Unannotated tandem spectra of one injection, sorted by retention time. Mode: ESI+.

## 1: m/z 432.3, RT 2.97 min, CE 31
415.2 : 999.

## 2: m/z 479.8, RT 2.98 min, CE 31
217.2 : 26; 245.0 : 49; 259.5 : 69; 268.2 : 79; 282.0 : 76; 290.6 : 33; 323.7 : 31; 328.7 : 64; 330.0 : 22; 332.2 : 38; 337.2 : 37; 337.9 : 169; 346.3 : 568; 347.4 : 54; 359.1 : 23; 416.2 : 87; 426.9 : 999; 449.2 : 46; 454.2 : 72; 454.9 : 27; 458.8 : 98; 469.2 : 111.

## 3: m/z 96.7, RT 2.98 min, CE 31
55.1 : 665; 67.1 : 96; 69.1 : 977; 79.1 : 999; 81.1 : 34.

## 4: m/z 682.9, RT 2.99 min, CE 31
235.2 : 569; 236.2 : 94; 263.1 : 535; 334.2 : 111; 449.3 : 170; 493.1 : 119; 562.6 : 190; 568.7 : 999; 578.2 : 119; 599.5 : 107; 605.3 : 480; 606.0 : 251; 611.3 : 251; 612.7 : 404; 616.9 : 454; 617.7 : 345; 641.9 : 127; 648.4 : 95; 660.3 : 248; 669.1 : 180; 671.4 : 117; 673.3 : 198.

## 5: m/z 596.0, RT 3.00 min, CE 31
181.1 : 35; 217.2 : 79; 245.1 : 191; 359.2 : 46; 416.3 : 81; 430.5 : 36; 488.5 : 82; 528.2 : 45; 530.5 : 146; 535.0 : 299; 543.4 : 42; 545.1 : 34; 557.9 : 92; 558.7 : 44; 562.4 : 37; 563.2 : 138; 564.0 : 999; 565.4 : 35; 566.7 : 36; 582.6 : 423; 583.6 : 41; 587.0 : 387.

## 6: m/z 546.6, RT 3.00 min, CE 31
235.2 : 413; 263.0 : 316; 264.1 : 98; 425.7 : 90; 426.7 : 999; 434.7 : 169; 435.5 : 125; 440.2 : 228; 448.6 : 262; 449.2 : 223; 454.4 : 182; 458.7 : 211; 495.5 : 319; 496.2 : 101; 503.5 : 113; 504.4 : 411; 509.8 : 91; 512.7 : 280; 513.6 : 133; 529.9 : 93; 533.9 : 91; 535.8 : 142.

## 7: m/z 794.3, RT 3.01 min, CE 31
416.2 : 106; 542.8 : 109; 563.3 : 107; 599.5 : 93; 656.1 : 101; 673.2 : 78; 674.2 : 177; 675.2 : 81; 691.3 : 203; 706.8 : 156; 712.9 : 436; 732.3 : 146; 742.4 : 70; 743.7 : 89; 748.3 : 215; 750.0 : 244; 756.0 : 162; 759.3 : 81; 767.6 : 120; 776.3 : 92; 777.1 : 115; 782.5 : 999.

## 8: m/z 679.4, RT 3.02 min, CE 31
235.2 : 500; 263.1 : 465; 449.2 : 142; 542.7 : 84; 557.8 : 105; 560.2 : 78; 564.0 : 999; 578.2 : 111; 601.0 : 309; 601.7 : 117; 604.8 : 88; 606.4 : 84; 608.9 : 94; 609.6 : 112; 613.5 : 394; 638.4 : 81; 655.5 : 123; 656.2 : 95; 666.4 : 80; 667.9 : 120; 668.8 : 384; 670.1 : 164.

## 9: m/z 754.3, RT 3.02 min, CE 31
377.3 : 84; 460.1 : 96; 478.3 : 207; 542.2 : 84; 559.2 : 714; 560.1 : 285; 577.3 : 175; 602.0 : 180; 630.2 : 95; 648.2 : 121; 651.0 : 130; 670.1 : 326; 670.9 : 113; 681.8 : 89; 700.0 : 165; 704.2 : 999; 708.0 : 503; 708.7 : 210; 738.9 : 109; 741.0 : 172; 741.8 : 96; 745.1 : 130.

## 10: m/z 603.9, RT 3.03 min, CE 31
201.1 : 53; 419.7 : 63; 478.2 : 70; 484.1 : 48; 488.6 : 94; 502.8 : 45; 531.4 : 146; 532.5 : 100; 550.3 : 50; 559.3 : 999; 560.2 : 115; 563.4 : 70; 577.1 : 202; 578.3 : 63; 583.4 : 59; 584.1 : 57; 588.3 : 257; 589.7 : 126; 590.4 : 294; 592.3 : 198; 593.2 : 75; 596.0 : 197.

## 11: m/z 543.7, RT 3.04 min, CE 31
235.1 : 875; 263.0 : 999; 375.1 : 201; 423.3 : 804; 426.0 : 583; 426.9 : 342; 434.8 : 495; 440.0 : 427; 440.7 : 195; 448.5 : 390; 449.2 : 666; 450.6 : 280; 451.3 : 203; 455.1 : 303; 488.2 : 198; 492.0 : 694; 504.1 : 664; 504.9 : 303; 506.1 : 336; 512.8 : 754; 521.9 : 205; 533.0 : 239.

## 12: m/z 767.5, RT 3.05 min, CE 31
512.0 : 141; 521.0 : 328; 561.4 : 139; 570.4 : 378; 596.0 : 104; 597.3 : 118; 606.0 : 163; 644.8 : 868; 663.5 : 225; 664.5 : 119; 670.0 : 196; 674.2 : 271; 681.4 : 130; 687.4 : 295; 698.9 : 125; 727.8 : 110; 728.4 : 179; 736.4 : 376; 751.9 : 130; 752.6 : 178; 755.5 : 999; 756.5 : 882.

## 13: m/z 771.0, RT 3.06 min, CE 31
396.0 : 26; 513.2 : 24; 600.1 : 50; 608.3 : 91; 609.4 : 39; 649.6 : 65; 684.1 : 37; 693.2 : 301; 693.9 : 162; 699.1 : 43; 699.8 : 25; 716.6 : 24; 717.2 : 259; 719.7 : 31; 720.6 : 93; 724.4 : 121; 725.7 : 26; 726.5 : 999; 728.1 : 31; 745.9 : 38; 754.9 : 36; 758.6 : 33.

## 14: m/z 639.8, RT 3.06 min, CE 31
483.9 : 464; 511.6 : 210; 520.9 : 650; 539.5 : 275; 548.1 : 156; 552.7 : 190; 555.7 : 140; 556.5 : 262; 559.5 : 315; 561.6 : 436; 562.5 : 157; 567.0 : 345; 569.6 : 142; 570.5 : 999; 571.6 : 152; 592.2 : 300; 595.3 : 344; 596.0 : 171; 606.0 : 437; 614.9 : 495; 623.1 : 440; 627.6 : 200.

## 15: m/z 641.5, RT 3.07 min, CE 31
235.1 : 752; 263.0 : 601; 483.8 : 231; 513.4 : 762; 514.0 : 644; 521.0 : 246; 550.2 : 507; 550.9 : 351; 556.4 : 428; 559.8 : 334; 562.4 : 261; 567.2 : 275; 570.2 : 294; 571.1 : 999; 575.9 : 454; 592.9 : 245; 595.6 : 426; 600.5 : 210; 606.1 : 221; 615.6 : 202; 624.5 : 931; 628.1 : 307.

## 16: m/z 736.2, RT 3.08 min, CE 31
377.2 : 368; 431.3 : 163; 448.1 : 150; 476.1 : 294; 530.3 : 101; 547.2 : 228; 562.6 : 114; 568.7 : 999; 569.6 : 104; 605.2 : 125; 605.9 : 237; 611.4 : 110; 660.3 : 102; 673.6 : 97; 678.4 : 191; 679.5 : 522; 682.5 : 458; 683.2 : 402; 711.2 : 205; 712.9 : 97; 717.4 : 690; 722.7 : 153.

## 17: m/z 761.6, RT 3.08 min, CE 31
377.3 : 107; 460.1 : 94; 478.2 : 149; 479.2 : 78; 559.2 : 225; 560.3 : 136; 568.7 : 610; 577.3 : 119; 605.6 : 112; 611.4 : 120; 630.2 : 125; 648.4 : 129; 660.1 : 79; 679.4 : 242; 706.6 : 117; 707.2 : 135; 710.7 : 78; 711.5 : 999; 717.2 : 321; 717.8 : 235; 745.5 : 94; 748.4 : 156.

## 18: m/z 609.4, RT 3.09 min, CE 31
201.0 : 58; 377.2 : 41; 426.7 : 38; 478.1 : 80; 495.7 : 106; 509.9 : 54; 532.3 : 81; 538.4 : 156; 559.2 : 125; 560.1 : 77; 562.1 : 54; 565.5 : 52; 566.3 : 101; 568.7 : 999; 570.6 : 83; 577.2 : 164; 578.2 : 62; 590.6 : 49; 595.1 : 192; 597.5 : 36; 598.6 : 59; 599.5 : 345.

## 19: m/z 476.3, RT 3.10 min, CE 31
459.2 : 999.

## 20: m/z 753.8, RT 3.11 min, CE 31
315.2 : 212; 377.3 : 123; 450.3 : 162; 460.4 : 578; 478.1 : 340; 524.4 : 113; 542.2 : 147; 559.1 : 440; 560.3 : 360; 577.2 : 439; 578.2 : 135; 630.2 : 180; 648.2 : 178; 680.8 : 145; 683.3 : 139; 683.9 : 213; 686.6 : 999; 687.4 : 360; 732.6 : 122; 738.3 : 118; 739.2 : 270; 742.0 : 151.

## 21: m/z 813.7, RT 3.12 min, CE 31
390.1 : 39; 537.6 : 57; 600.0 : 36; 649.6 : 44; 683.9 : 41; 693.4 : 440; 694.4 : 73; 698.9 : 37; 699.7 : 45; 717.1 : 268; 718.1 : 40; 720.4 : 65; 726.5 : 999; 763.2 : 40; 766.6 : 190; 778.4 : 170; 779.5 : 61; 780.4 : 33; 788.7 : 51; 791.0 : 300; 791.7 : 144; 792.3 : 73.

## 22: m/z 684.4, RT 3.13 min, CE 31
483.9 : 111; 511.6 : 68; 552.5 : 45; 567.1 : 45; 569.4 : 28; 595.4 : 64; 606.1 : 72; 607.2 : 38; 608.2 : 23; 623.3 : 38; 625.3 : 48; 627.7 : 31; 630.0 : 27; 631.2 : 28; 644.8 : 999; 652.3 : 46; 656.5 : 108; 664.0 : 28; 665.2 : 24; 669.8 : 211; 674.1 : 165.

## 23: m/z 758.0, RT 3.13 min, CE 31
377.2 : 100; 478.1 : 141; 558.2 : 91; 559.2 : 257; 560.2 : 186; 563.7 : 303; 564.4 : 378; 577.3 : 161; 600.7 : 182; 630.3 : 158; 648.2 : 113; 655.9 : 93; 674.7 : 283; 703.2 : 170; 707.2 : 226; 707.9 : 999; 709.1 : 75; 712.4 : 204; 713.0 : 420; 742.0 : 90; 744.0 : 217; 744.8 : 162.

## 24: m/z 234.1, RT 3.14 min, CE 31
217.2 : 999.

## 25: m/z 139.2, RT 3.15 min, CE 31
81.0 : 26; 83.1 : 144; 93.2 : 50; 95.1 : 56; 107.0 : 110; 110.1 : 96; 111.2 : 644; 112.3 : 79; 120.0 : 23; 121.1 : 999; 122.2 : 21; 125.1 : 36; 139.1 : 772.

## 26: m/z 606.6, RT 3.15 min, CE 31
201.1 : 54; 423.4 : 66; 430.2 : 74; 478.2 : 78; 492.0 : 74; 532.5 : 104; 534.9 : 224; 543.1 : 49; 558.1 : 55; 559.2 : 137; 560.2 : 43; 562.7 : 190; 564.1 : 999; 567.1 : 42; 568.6 : 38; 577.2 : 230; 578.1 : 48; 587.3 : 65; 589.2 : 41; 591.7 : 208; 594.9 : 291; 595.8 : 298.

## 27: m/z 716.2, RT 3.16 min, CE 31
512.1 : 222; 521.0 : 650; 556.2 : 213; 559.3 : 219; 561.5 : 341; 570.3 : 720; 571.0 : 359; 596.8 : 253; 597.6 : 196; 601.9 : 160; 605.9 : 650; 610.3 : 485; 635.2 : 199; 651.0 : 290; 663.2 : 415; 664.1 : 273; 670.0 : 999; 670.8 : 347; 699.7 : 213; 702.1 : 552; 703.0 : 240; 704.2 : 224.

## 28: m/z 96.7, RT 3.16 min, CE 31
55.1 : 397; 67.1 : 117; 68.6 : 246; 69.2 : 708; 79.1 : 999.

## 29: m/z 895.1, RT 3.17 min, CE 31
521.0 : 60; 559.2 : 65; 596.1 : 66; 745.1 : 109; 763.3 : 69; 789.4 : 109; 807.0 : 64; 807.7 : 81; 813.1 : 123; 814.1 : 60; 828.9 : 71; 829.7 : 97; 838.2 : 999; 839.2 : 179; 845.6 : 78; 846.5 : 69; 877.5 : 92; 878.6 : 128; 879.8 : 75; 882.0 : 88; 884.1 : 60; 884.9 : 79.

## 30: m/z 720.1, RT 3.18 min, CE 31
315.1 : 102; 460.0 : 101; 478.2 : 283; 513.6 : 676; 514.3 : 138; 550.4 : 162; 556.4 : 105; 559.2 : 328; 560.3 : 201; 577.2 : 191; 624.3 : 243; 630.3 : 132; 631.3 : 121; 648.1 : 116; 660.9 : 101; 662.1 : 309; 663.2 : 148; 665.4 : 114; 669.9 : 999; 670.8 : 155; 705.5 : 524; 706.7 : 157.

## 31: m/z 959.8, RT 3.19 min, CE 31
460.1 : 110; 478.2 : 134; 559.2 : 137; 630.2 : 117; 656.7 : 143; 763.2 : 117; 769.6 : 980; 770.6 : 268; 825.1 : 417; 833.7 : 155; 854.6 : 114; 887.0 : 288; 887.8 : 94; 892.8 : 999; 893.6 : 353; 907.1 : 165; 933.5 : 234; 934.6 : 111; 935.5 : 186; 936.2 : 447; 947.7 : 224; 948.4 : 130.

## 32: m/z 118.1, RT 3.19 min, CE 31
72.1 : 999.

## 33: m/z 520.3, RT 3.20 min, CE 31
503.2 : 999.

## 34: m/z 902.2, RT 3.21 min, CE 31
679.4 : 49; 717.5 : 50; 728.1 : 57; 739.3 : 62; 754.3 : 68; 755.0 : 48; 760.5 : 53; 763.4 : 68; 798.7 : 74; 822.5 : 190; 842.9 : 78; 843.8 : 79; 852.2 : 999; 853.2 : 288; 855.3 : 50; 863.7 : 57; 867.7 : 70; 873.5 : 59; 877.5 : 98; 878.5 : 88; 887.4 : 52; 888.5 : 63.

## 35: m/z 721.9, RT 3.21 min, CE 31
512.0 : 156; 520.9 : 536; 547.7 : 117; 556.6 : 237; 561.6 : 454; 568.6 : 330; 570.5 : 999; 571.5 : 143; 597.2 : 256; 605.3 : 165; 606.0 : 597; 611.2 : 238; 612.8 : 188; 617.1 : 325; 641.9 : 373; 660.5 : 523; 663.4 : 282; 664.5 : 119; 679.0 : 470; 679.7 : 733; 705.8 : 244; 711.4 : 694.

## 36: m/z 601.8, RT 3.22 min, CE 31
426.6 : 87; 439.4 : 111; 495.5 : 89; 510.1 : 102; 512.0 : 139; 521.0 : 309; 538.3 : 175; 543.0 : 198; 561.7 : 208; 562.6 : 134; 565.2 : 120; 566.0 : 453; 568.4 : 673; 569.0 : 999; 570.5 : 526; 571.4 : 68; 576.7 : 234; 577.4 : 89; 582.6 : 75; 585.1 : 85; 586.1 : 146; 590.3 : 82.

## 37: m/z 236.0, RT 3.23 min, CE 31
159.0 : 999; 218.6 : 87.

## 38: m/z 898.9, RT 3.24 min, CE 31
521.1 : 53; 570.6 : 55; 600.9 : 60; 663.4 : 53; 664.3 : 54; 732.3 : 63; 750.0 : 71; 755.7 : 66; 763.4 : 66; 812.3 : 71; 813.7 : 64; 817.7 : 87; 836.1 : 143; 845.3 : 999; 846.3 : 307; 850.7 : 65; 859.6 : 89; 863.9 : 75; 877.4 : 84; 878.4 : 134; 879.5 : 64; 887.2 : 90.

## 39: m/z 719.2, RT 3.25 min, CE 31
512.0 : 202; 520.9 : 518; 547.8 : 133; 556.3 : 205; 561.6 : 373; 563.8 : 321; 570.5 : 761; 571.5 : 96; 597.1 : 137; 600.8 : 139; 605.8 : 294; 606.5 : 378; 609.5 : 185; 613.6 : 257; 634.1 : 98; 638.4 : 198; 655.8 : 175; 663.6 : 433; 674.8 : 999; 706.5 : 259; 707.3 : 246; 708.2 : 185.

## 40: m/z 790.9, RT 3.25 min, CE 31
553.2 : 119; 559.3 : 999; 596.2 : 429; 601.8 : 128; 607.3 : 241; 608.2 : 195; 625.3 : 212; 670.1 : 293; 689.2 : 130; 702.1 : 165; 706.3 : 346; 707.3 : 333; 708.2 : 639; 724.3 : 359; 725.3 : 232; 729.0 : 339; 745.1 : 384; 751.1 : 369; 761.3 : 130; 762.2 : 125; 777.4 : 394; 778.3 : 301.

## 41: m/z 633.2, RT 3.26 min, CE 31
362.7 : 81; 398.3 : 73; 430.1 : 71; 483.8 : 85; 488.6 : 102; 531.4 : 287; 559.4 : 999; 563.6 : 133; 583.4 : 72; 588.1 : 306; 592.3 : 248; 596.1 : 287; 597.1 : 133; 601.6 : 466; 602.2 : 678; 605.8 : 903; 607.1 : 269; 608.1 : 214; 609.4 : 113; 610.2 : 464; 621.7 : 121; 622.6 : 125.

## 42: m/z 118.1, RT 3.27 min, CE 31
72.1 : 999.

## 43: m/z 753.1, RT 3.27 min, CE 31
571.6 : 33; 580.4 : 43; 604.3 : 35; 612.8 : 210; 613.5 : 165; 621.8 : 452; 622.4 : 327; 630.8 : 101; 631.5 : 64; 664.3 : 61; 664.9 : 40; 665.6 : 38; 669.5 : 485; 673.5 : 67; 678.5 : 999; 679.4 : 77; 687.3 : 99; 688.0 : 81; 721.4 : 45; 735.1 : 197; 739.7 : 34; 743.9 : 579.

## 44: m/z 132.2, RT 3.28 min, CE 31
86.1 : 999.

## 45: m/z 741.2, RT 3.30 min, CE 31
435.2 : 131; 515.3 : 254; 548.2 : 198; 619.0 : 243; 623.7 : 159; 624.5 : 151; 632.7 : 314; 633.6 : 192; 651.7 : 124; 659.6 : 149; 660.4 : 100; 661.0 : 78; 668.6 : 684; 669.4 : 166; 673.6 : 834; 674.4 : 129; 677.3 : 476; 678.3 : 166; 682.5 : 999; 683.4 : 130; 687.2 : 192; 732.1 : 114.

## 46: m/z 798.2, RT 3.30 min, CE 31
563.1 : 221; 568.7 : 999; 605.2 : 378; 606.1 : 313; 607.3 : 280; 608.2 : 264; 625.4 : 298; 626.3 : 171; 679.3 : 508; 689.4 : 200; 706.4 : 430; 707.4 : 341; 717.5 : 482; 724.3 : 302; 735.7 : 336; 736.4 : 256; 754.9 : 226; 760.3 : 511; 761.1 : 360; 777.3 : 219; 784.7 : 243; 787.2 : 204.

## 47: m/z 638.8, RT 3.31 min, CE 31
362.8 : 96; 398.3 : 101; 495.6 : 152; 529.4 : 155; 538.4 : 235; 566.0 : 123; 568.6 : 999; 570.8 : 138; 595.0 : 392; 599.4 : 241; 605.3 : 314; 606.1 : 322; 607.2 : 212; 608.3 : 270; 611.2 : 714; 611.9 : 217; 612.9 : 805; 617.3 : 601; 625.3 : 234; 626.2 : 128; 627.7 : 178; 628.4 : 86.

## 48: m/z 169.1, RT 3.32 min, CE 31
123.1 : 22; 136.9 : 36; 141.0 : 132; 150.1 : 628; 151.1 : 999.

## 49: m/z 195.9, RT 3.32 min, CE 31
151.2 : 25; 164.0 : 999; 167.1 : 33; 177.1 : 75; 178.1 : 57.

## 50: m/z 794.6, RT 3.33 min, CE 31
558.1 : 317; 563.8 : 999; 564.7 : 238; 600.8 : 492; 606.5 : 266; 607.2 : 273; 608.2 : 336; 625.3 : 299; 655.6 : 353; 674.6 : 361; 689.1 : 255; 706.3 : 360; 707.2 : 510; 712.7 : 522; 724.1 : 339; 732.7 : 587; 749.4 : 302; 755.6 : 706; 760.1 : 262; 762.3 : 244; 777.2 : 325; 778.3 : 250.

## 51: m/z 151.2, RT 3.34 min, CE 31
107.1 : 27; 123.1 : 999; 124.1 : 209.

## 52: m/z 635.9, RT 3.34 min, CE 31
362.9 : 111; 398.4 : 78; 430.2 : 78; 492.0 : 92; 526.1 : 83; 534.6 : 82; 535.3 : 88; 562.7 : 150; 563.9 : 714; 564.5 : 164; 567.3 : 126; 591.6 : 443; 595.8 : 262; 601.0 : 459; 604.8 : 111; 606.5 : 999; 607.3 : 335; 608.2 : 161; 609.2 : 624; 610.0 : 169; 613.7 : 517; 625.2 : 309.

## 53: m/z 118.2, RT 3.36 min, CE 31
72.1 : 999.

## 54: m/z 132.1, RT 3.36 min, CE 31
86.1 : 999.

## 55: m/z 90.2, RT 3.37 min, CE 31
58.2 : 20; 59.3 : 29; 61.2 : 257; 62.1 : 640; 72.0 : 999; 73.1 : 60; 90.1 : 39.

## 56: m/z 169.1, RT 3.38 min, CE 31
123.2 : 32; 124.1 : 44; 137.0 : 42; 141.2 : 60; 150.1 : 815; 151.1 : 999.

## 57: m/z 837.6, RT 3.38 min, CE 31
377.2 : 81; 460.2 : 83; 478.2 : 127; 551.3 : 107; 559.2 : 236; 560.1 : 111; 577.3 : 144; 586.6 : 999; 587.5 : 126; 630.2 : 86; 641.8 : 152; 648.2 : 77; 650.6 : 187; 723.9 : 78; 752.5 : 247; 764.7 : 132; 770.8 : 693; 809.5 : 291; 810.1 : 158; 810.8 : 103; 822.5 : 84; 825.5 : 161.

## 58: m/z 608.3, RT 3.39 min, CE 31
397.2 : 32; 547.2 : 21; 591.2 : 999.

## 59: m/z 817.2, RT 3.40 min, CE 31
270.2 : 136; 302.2 : 121; 319.2 : 525; 387.2 : 482; 430.1 : 108; 447.2 : 316; 583.3 : 761; 584.4 : 193; 594.0 : 192; 624.0 : 113; 649.1 : 227; 658.2 : 259; 672.3 : 122; 696.4 : 117; 731.4 : 123; 749.7 : 126; 750.6 : 108; 758.6 : 999; 759.5 : 271; 760.4 : 122; 799.3 : 274; 800.1 : 408.

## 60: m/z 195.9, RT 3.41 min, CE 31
163.9 : 999; 177.2 : 36; 178.1 : 48.

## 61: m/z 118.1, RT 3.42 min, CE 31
72.1 : 999.

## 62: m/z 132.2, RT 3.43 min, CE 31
86.1 : 999.

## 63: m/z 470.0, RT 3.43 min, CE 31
327.2 : 34; 396.1 : 999; 397.1 : 187; 398.3 : 29; 405.0 : 30; 407.1 : 68; 408.2 : 52; 423.1 : 187; 424.5 : 131; 425.6 : 31; 426.4 : 33; 437.3 : 49; 438.3 : 31; 441.4 : 31; 442.3 : 55; 447.6 : 30; 448.3 : 47; 451.2 : 148; 452.2 : 247; 453.2 : 100; 455.6 : 58; 460.4 : 47.

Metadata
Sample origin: Rattus norvegicus
Instrument: Thermo Q Exactive Orbitrap
This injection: method: positive mode, reversed phase C18-PFP; material: brain tissue; chromatography: Reversed phase; ACE Excel 2 C18-PFP (100 x 2.1mm, 2um)
Study: Cocaine administration and withdrawal
